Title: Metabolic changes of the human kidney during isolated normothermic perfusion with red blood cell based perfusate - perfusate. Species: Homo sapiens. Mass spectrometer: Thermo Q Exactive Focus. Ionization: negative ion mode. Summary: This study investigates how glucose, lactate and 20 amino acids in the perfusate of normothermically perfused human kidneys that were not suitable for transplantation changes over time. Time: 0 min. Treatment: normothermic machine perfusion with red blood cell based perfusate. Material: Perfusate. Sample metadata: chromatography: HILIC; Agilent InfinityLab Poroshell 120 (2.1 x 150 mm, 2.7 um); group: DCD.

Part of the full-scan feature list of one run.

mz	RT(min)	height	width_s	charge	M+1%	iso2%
907.349	11.75	6.1e5	8	-	-	-
350.739	11.75	4.4e5	3	-	-	-
450.875	11.75	4.2e5	4	-	-	-
350.745	11.75	5.6e5	15	-	-	-
526.884	11.76	4.2e7	15	1	4	4
203.415	11.76	9.1e5	14	-	-	-
731.390	11.76	6.2e5	7	-	-	-
284.896	11.76	5.5e5	14	-	-	-
111.009	11.76	4.1e5	15	-	-	-
975.297	11.76	3.2e5	5	-	-	-
626.838	11.76	2.8e5	3	-	-	-
351.923	11.77	7.9e6	16	-	-	-
790.826	11.77	1.8e6	10	1	16	-
158.950	11.77	1.4e6	19	-	-	-
291.895	11.77	7.1e5	21	-	-	-
887.318	11.77	5.2e5	11	-	-	-
643.409	11.77	3.6e5	8	-	-	-
192.023	11.77	1.4e6	17	1	22	-
582.803	11.77	3.5e5	13	-	-	-
583.974	11.78	8.0e5	20	-	-	-
202.916	11.78	8.0e5	13	-	-	-
463.043	11.78	5.2e5	26	-	-	-
185.941	11.78	3.8e5	10	-	-	-
174.956	11.78	9.7e8	20	1	1	1
350.920	11.78	3.1e8	17	-	-	-
156.946	11.78	1.5e8	19	-	-	-
352.924	11.78	7.4e6	17	-	-	-
372.901	11.78	1.6e6	25	-	-	-
638.005	11.78	1.2e6	22	-	-	-
256.938	11.78	1.1e6	13	-	-	-
614.865	11.78	1.1e6	9	-	-	-
374.866	11.78	5.2e5	17	-	-	-
432.903	11.78	4.8e5	13	-	-	-
583.801	11.78	4.2e5	8	1	43	-
548.866	11.79	7.6e5	20	-	-	-
726.791	11.79	6.6e5	16	-	-	-
966.784	11.79	4.0e5	11	-	-	-
799.339	11.79	3.6e5	4	-	-	-
759.934	11.79	3.3e5	15	-	-	-
791.327	11.79	2.9e5	2	-	-	-
466.863	11.79	2.7e5	11	2	73	-
80.974	11.79	2.2e6	6	-	-	-
76.979	11.80	2.9e5	8	-	-	-
78.958	11.81	2.2e6	7	-	-	-
460.860	11.81	4.4e5	8	-	-	-
625.856	11.81	2.9e5	1	-	-	-
138.935	11.81	3.8e5	16	-	-	-
201.412	11.82	3.0e5	14	-	-	-
252.933	11.83	8.2e5	21	-	-	-
550.829	11.83	6.3e5	15	-	-	-
156.894	11.83	3.1e5	15	-	-	-
372.879	11.83	4.3e5	5	-	-	-
444.031	11.84	1.4e6	20	-	-	-
351.101	11.84	3.4e5	6	-	-	-
156.999	11.84	2.8e5	5	-	-	-
80.974	11.84	2.1e6	8	-	-	-
174.893	11.85	1.7e6	3	-	-	-
234.923	11.85	1.8e6	21	-	-	-
174.907	11.87	4.9e5	13	-	-	-
274.881	11.88	4.0e6	32	-	-	-
392.876	11.88	2.8e6	23	-	-	-
175.019	11.88	1.7e6	3	-	-	-
174.899	11.88	3.9e5	3	-	-	-
96.969	11.89	1.2e6	2	-	-	-
174.892	11.90	1.2e6	2	-	-	-
275.881	11.91	4.8e5	30	-	-	-
96.969	11.92	1.2e6	27	-	-	-
78.958	11.93	1.4e6	8	-	-	-
174.892	11.95	6.3e5	3	-	-	-
332.909	11.95	4.4e5	18	-	-	-
87.009	11.96	4.9e5	17	-	-	-
305.875	11.99	3.9e5	16	2	31	-
73.029	12.00	6.9e5	2	1	7	-
78.958	12.03	1.0e6	9	-	-	-
175.017	12.05	8.7e5	9	-	-	-
174.892	12.06	4.1e5	4	-	-	-
564.840	12.10	2.0e6	15	1	5	8
78.958	12.10	8.6e5	13	-	-	-
78.958	12.12	4.8e5	2	-	-	-
388.876	12.14	7.6e6	17	-	-	-
390.873	12.14	4.7e5	16	-	-	-
78.959	12.16	5.4e5	4	-	-	-
212.912	12.19	2.3e7	18	-	-	-
272.933	12.19	4.0e6	18	-	-	-
310.889	12.19	3.9e6	14	-	-	-
157.994	12.19	1.6e6	9	-	-	-
214.910	12.19	1.6e6	17	-	-	-
602.795	12.19	4.7e5	14	-	-	-
499.998	12.20	4.1e5	15	1	19	18
174.894	12.20	6.1e5	6	-	-	-
312.887	12.20	5.3e5	14	-	-	-
89.024	12.22	9.4e5	40	-	-	-
142.975	12.22	5.1e5	17	-	-	-
156.990	12.22	3.9e7	20	-	-	-
426.832	12.22	1.8e6	14	1	3	-
157.994	12.24	1.7e6	11	1	17	8
114.980	12.24	3.8e5	15	-	-	-
158.988	12.24	2.9e6	19	1	5	-
214.916	12.24	2.8e5	17	-	-	-
308.900	12.25	1.1e6	17	-	-	-
444.076	12.25	5.6e5	17	-	-	-
115.007	12.25	3.2e5	7	-	-	-
158.970	12.26	9.3e5	16	-	-	-
254.967	12.26	5.6e5	14	1	8	-
464.787	12.26	4.3e5	13	-	-	-
175.020	12.27	4.0e5	3	-	-	-
192.957	12.27	3.2e5	16	-	-	-
137.996	12.27	9.6e5	18	-	-	-
78.958	12.28	6.0e5	5	-	-	-
115.007	12.28	2.7e5	1	-	-	-
175.017	12.30	4.4e5	4	-	-	-
115.007	12.33	2.9e5	21	-	-	-
291.083	12.34	1.6e6	4	1	12	2
410.858	12.34	1.7e6	8	-	-	-
448.814	12.34	5.0e5	6	-	-	-
78.958	12.35	5.9e5	8	-	-	-
392.892	12.35	3.3e5	8	-	-	-
121.029	12.35	4.3e5	15	-	-	-
175.020	12.35	3.4e5	4	-	-	-
165.019	12.36	1.9e6	15	1	10	-
175.060	12.36	7.5e5	6	1	9	-
147.029	12.36	3.6e5	9	-	-	-
296.913	12.36	3.4e5	9	-	-	-
548.866	12.37	3.2e5	8	-	-	-
140.971	12.37	3.0e5	4	-	-	-
294.915	12.39	5.6e6	8	-	-	-
372.902	12.39	5.1e6	19	1	3	-
376.918	12.39	1.2e6	9	1	6	6
432.840	12.39	1.0e6	7	-	-	-
100.985	12.39	4.9e5	4	-	-	-
120.038	12.40	8.6e5	33	-	-	-
196.983	12.40	8.2e5	9	-	-	-
292.926	12.40	6.5e5	47	-	-	-
220.944	12.40	3.0e5	7	-	-	-
238.993	12.41	1.9e6	10	1	8	-
316.897	12.41	8.2e5	8	-	-	-
78.958	12.41	5.3e5	12	-	-	-
514.843	12.41	3.7e5	7	-	-	-
458.921	12.42	4.6e5	11	-	-	-
344.957	12.42	3.4e5	10	-	-	-
278.986	12.42	8.7e5	11	-	-	-
262.955	12.42	7.7e5	10	1	6	-
394.884	12.43	3.6e6	30	-	-	-
320.996	12.43	1.4e6	10	-	-	-
174.893	12.43	2.9e5	9	-	-	-
141.061	12.43	6.7e5	4	-	-	-
196.938	12.44	4.5e7	36	1	1	-
398.900	12.44	4.6e5	8	-	-	-
360.988	12.44	4.5e5	12	-	-	-
256.959	12.45	9.2e6	36	-	-	-
402.999	12.45	4.9e5	12	1	14	-
484.024	12.45	3.7e5	50	-	-	-
140.971	12.47	7.3e5	6	-	-	-
257.963	12.47	3.1e5	32	-	-	-
141.061	12.48	7.2e5	1	-	-	-
279.945	12.49	8.5e5	26	-	-	-
78.959	12.49	3.9e5	3	-	-	-
198.942	12.51	5.3e5	33	-	-	-
141.063	12.52	6.5e5	1	1	8	-
178.972	12.53	2.9e5	28	-	-	-
382.926	12.54	1.9e6	19	-	-	-
89.024	12.54	1.0e6	6	-	-	-
140.969	12.54	3.6e5	2	-	-	-
280.945	12.55	4.2e5	25	-	-	-
602.853	12.55	2.8e5	14	-	-	-
438.848	12.55	2.8e5	24	-	-	-
580.872	12.55	4.3e5	16	-	-	-
464.929	12.56	1.3e6	15	-	-	-
224.999	12.56	3.8e5	25	-	-	-
127.001	12.56	3.7e6	26	-	-	-
416.866	12.56	2.7e6	26	-	-	-
404.908	12.56	4.5e5	18	-	-	-
264.926	12.56	3.9e5	26	-	-	-
141.017	12.57	3.3e8	27	1	5	1
223.020	12.57	3.6e7	22	1	7	1
305.022	12.57	1.5e7	18	1	8	2
99.006	12.57	1.0e7	34	1	2	-
116.928	12.57	5.2e6	13	-	-	-
345.015	12.57	3.0e6	17	-	-	-
194.905	12.57	2.0e6	15	-	-	-
410.987	12.57	1.2e6	15	-	-	-
498.869	12.57	1.1e6	20	1	5	-
158.939	12.57	9.2e5	20	-	-	-
120.038	12.57	8.4e5	8	-	-	-
450.084	12.57	7.6e5	25	-	-	-
182.012	12.57	6.5e5	23	-	-	-
117.928	12.57	4.8e5	16	-	-	-
520.851	12.57	3.3e5	16	-	-	-
195.905	12.57	3.1e5	13	-	-	-
278.941	12.57	2.4e7	26	-	-	-
360.944	12.57	6.7e6	20	1	6	-
387.025	12.57	3.8e6	15	1	11	-
442.947	12.57	2.4e6	18	-	-	-
428.102	12.57	1.4e6	31	1	16	-
524.950	12.57	6.7e5	15	-	-	-
546.932	12.57	6.0e5	14	-	-	-
340.915	12.57	5.7e5	23	-	-	-
291.007	12.57	3.7e5	17	-	-	-
469.029	12.58	9.6e5	14	1	17	-
209.004	12.58	5.4e5	21	-	-	-
